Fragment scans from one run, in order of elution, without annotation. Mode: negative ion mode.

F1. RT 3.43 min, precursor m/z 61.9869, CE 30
- peak_mz=61.987 rel=100

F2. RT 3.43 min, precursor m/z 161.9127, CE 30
- peak_mz=61.987 rel=5
- peak_mz=115.920 rel=100
- peak_mz=161.913 rel=26

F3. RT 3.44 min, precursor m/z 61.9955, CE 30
- peak_mz=61.987 rel=100

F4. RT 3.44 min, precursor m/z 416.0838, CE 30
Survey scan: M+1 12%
- peak_mz=61.987 rel=100

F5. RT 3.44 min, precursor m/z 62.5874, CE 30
- peak_mz=61.987 rel=100
- peak_mz=62.984 rel=3
- peak_mz=62.991 rel=1

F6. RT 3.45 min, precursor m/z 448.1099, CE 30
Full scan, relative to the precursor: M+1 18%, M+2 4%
- peak_mz=61.987 rel=100

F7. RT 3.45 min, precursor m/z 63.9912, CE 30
- peak_mz=63.991 rel=100

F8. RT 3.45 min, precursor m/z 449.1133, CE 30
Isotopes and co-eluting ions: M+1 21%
- peak_mz=61.987 rel=100

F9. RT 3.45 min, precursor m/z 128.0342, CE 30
- peak_mz=82.029 rel=1
- peak_mz=128.034 rel=100

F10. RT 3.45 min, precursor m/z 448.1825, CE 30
- peak_mz=61.987 rel=100

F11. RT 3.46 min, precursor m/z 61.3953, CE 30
- peak_mz=61.393 rel=100
- peak_mz=61.397 rel=63
- peak_mz=61.578 rel=36
- peak_mz=61.853 rel=85

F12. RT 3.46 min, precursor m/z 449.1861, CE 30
- peak_mz=61.987 rel=100

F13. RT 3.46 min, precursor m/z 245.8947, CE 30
- peak_mz=61.987 rel=100
- peak_mz=199.901 rel=44
- peak_mz=245.895 rel=51

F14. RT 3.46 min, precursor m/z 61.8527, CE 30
- peak_mz=61.987 rel=100

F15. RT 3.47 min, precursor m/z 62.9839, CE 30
- peak_mz=62.984 rel=100
- peak_mz=62.991 rel=30

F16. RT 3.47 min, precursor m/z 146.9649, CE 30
- peak_mz=61.987 rel=100

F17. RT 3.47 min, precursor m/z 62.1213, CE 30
- peak_mz=61.987 rel=100

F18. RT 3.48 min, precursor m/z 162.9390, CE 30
- peak_mz=61.987 rel=100
- peak_mz=116.920 rel=9

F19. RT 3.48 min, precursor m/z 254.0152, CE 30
- peak_mz=61.987 rel=100
- peak_mz=115.920 rel=4
- peak_mz=161.913 rel=10

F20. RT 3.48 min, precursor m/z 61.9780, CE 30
- peak_mz=61.987 rel=100

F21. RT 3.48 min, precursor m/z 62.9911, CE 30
- peak_mz=62.984 rel=100
- peak_mz=62.991 rel=31

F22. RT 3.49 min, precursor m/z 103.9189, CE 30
- peak_mz=74.023 rel=1
- peak_mz=103.919 rel=100

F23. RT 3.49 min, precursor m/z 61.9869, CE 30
- peak_mz=61.987 rel=100

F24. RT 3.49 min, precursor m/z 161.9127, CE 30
- peak_mz=61.987 rel=4
- peak_mz=115.920 rel=100
- peak_mz=161.913 rel=29

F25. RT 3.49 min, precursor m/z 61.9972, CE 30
- peak_mz=61.987 rel=100

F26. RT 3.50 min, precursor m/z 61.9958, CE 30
- peak_mz=61.987 rel=100

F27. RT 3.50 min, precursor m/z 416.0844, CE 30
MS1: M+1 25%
- peak_mz=61.987 rel=100

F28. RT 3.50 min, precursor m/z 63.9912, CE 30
- peak_mz=63.991 rel=100

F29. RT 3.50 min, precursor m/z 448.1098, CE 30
- peak_mz=61.987 rel=100

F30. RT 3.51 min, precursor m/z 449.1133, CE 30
- peak_mz=61.987 rel=100

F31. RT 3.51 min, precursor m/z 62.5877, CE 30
- peak_mz=61.987 rel=100
- peak_mz=62.984 rel=4
- peak_mz=62.991 rel=1

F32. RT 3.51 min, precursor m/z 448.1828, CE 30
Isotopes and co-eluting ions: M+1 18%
- peak_mz=61.987 rel=100

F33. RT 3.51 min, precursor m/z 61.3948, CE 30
- peak_mz=61.395 rel=100
- peak_mz=61.420 rel=20
- peak_mz=61.590 rel=17
- peak_mz=61.723 rel=13
- peak_mz=61.853 rel=89

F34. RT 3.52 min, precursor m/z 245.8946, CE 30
- peak_mz=61.987 rel=100
- peak_mz=199.901 rel=40
- peak_mz=245.895 rel=38

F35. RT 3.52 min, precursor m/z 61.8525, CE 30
- peak_mz=61.987 rel=100

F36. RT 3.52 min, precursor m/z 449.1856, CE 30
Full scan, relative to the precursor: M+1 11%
- peak_mz=61.987 rel=100

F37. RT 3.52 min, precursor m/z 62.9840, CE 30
- peak_mz=62.984 rel=100
- peak_mz=62.991 rel=30

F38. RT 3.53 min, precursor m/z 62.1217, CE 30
- peak_mz=61.987 rel=100

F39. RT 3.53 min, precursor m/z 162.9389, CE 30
- peak_mz=61.987 rel=100
- peak_mz=116.920 rel=8

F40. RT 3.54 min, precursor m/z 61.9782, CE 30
- peak_mz=61.987 rel=100

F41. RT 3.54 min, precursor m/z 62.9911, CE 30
- peak_mz=62.984 rel=100
- peak_mz=62.991 rel=29

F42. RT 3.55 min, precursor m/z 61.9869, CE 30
- peak_mz=61.987 rel=100

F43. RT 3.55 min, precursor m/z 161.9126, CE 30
- peak_mz=61.987 rel=3
- peak_mz=115.920 rel=100
- peak_mz=161.913 rel=27

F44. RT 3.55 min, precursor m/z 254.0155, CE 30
- peak_mz=61.987 rel=100
- peak_mz=161.913 rel=7

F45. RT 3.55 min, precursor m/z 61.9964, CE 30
- peak_mz=61.987 rel=100

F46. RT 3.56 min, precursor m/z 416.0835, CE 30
- peak_mz=61.987 rel=100

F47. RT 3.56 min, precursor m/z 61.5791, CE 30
- peak_mz=61.987 rel=100

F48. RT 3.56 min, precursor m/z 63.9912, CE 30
- peak_mz=63.991 rel=100

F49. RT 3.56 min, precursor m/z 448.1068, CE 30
- peak_mz=61.987 rel=100

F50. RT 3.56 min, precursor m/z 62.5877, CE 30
- peak_mz=61.987 rel=100
- peak_mz=62.984 rel=4
- peak_mz=62.991 rel=1

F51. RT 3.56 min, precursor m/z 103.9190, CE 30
- peak_mz=103.899 rel=1
- peak_mz=103.919 rel=100

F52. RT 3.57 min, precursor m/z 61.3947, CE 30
- peak_mz=61.394 rel=100
- peak_mz=61.578 rel=31

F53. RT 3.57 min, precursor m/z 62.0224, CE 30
- peak_mz=61.987 rel=100

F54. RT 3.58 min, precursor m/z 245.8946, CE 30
- peak_mz=61.987 rel=100
- peak_mz=153.908 rel=2
- peak_mz=199.901 rel=39
- peak_mz=245.895 rel=41

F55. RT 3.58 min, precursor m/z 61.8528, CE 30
- peak_mz=61.987 rel=100

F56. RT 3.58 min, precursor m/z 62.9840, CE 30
- peak_mz=62.984 rel=100
- peak_mz=62.991 rel=31

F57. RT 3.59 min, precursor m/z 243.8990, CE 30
- peak_mz=61.987 rel=100
- peak_mz=151.913 rel=2
- peak_mz=197.906 rel=43
- peak_mz=243.899 rel=41

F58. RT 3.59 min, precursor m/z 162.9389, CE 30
- peak_mz=61.987 rel=100
- peak_mz=116.920 rel=12

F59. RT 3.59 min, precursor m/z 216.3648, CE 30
- peak_mz=75.008 rel=100
- peak_mz=93.125 rel=45
- peak_mz=124.891 rel=78
- peak_mz=175.820 rel=44
- peak_mz=188.895 rel=97

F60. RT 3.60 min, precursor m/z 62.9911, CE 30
- peak_mz=62.984 rel=100
- peak_mz=62.991 rel=30

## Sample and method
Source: Arabidopsis thaliana
MS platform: Thermo Q Exactive HF hybrid Orbitrap
Sample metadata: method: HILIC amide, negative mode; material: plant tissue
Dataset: Arabidopsis Nit1 knockout metabolomics
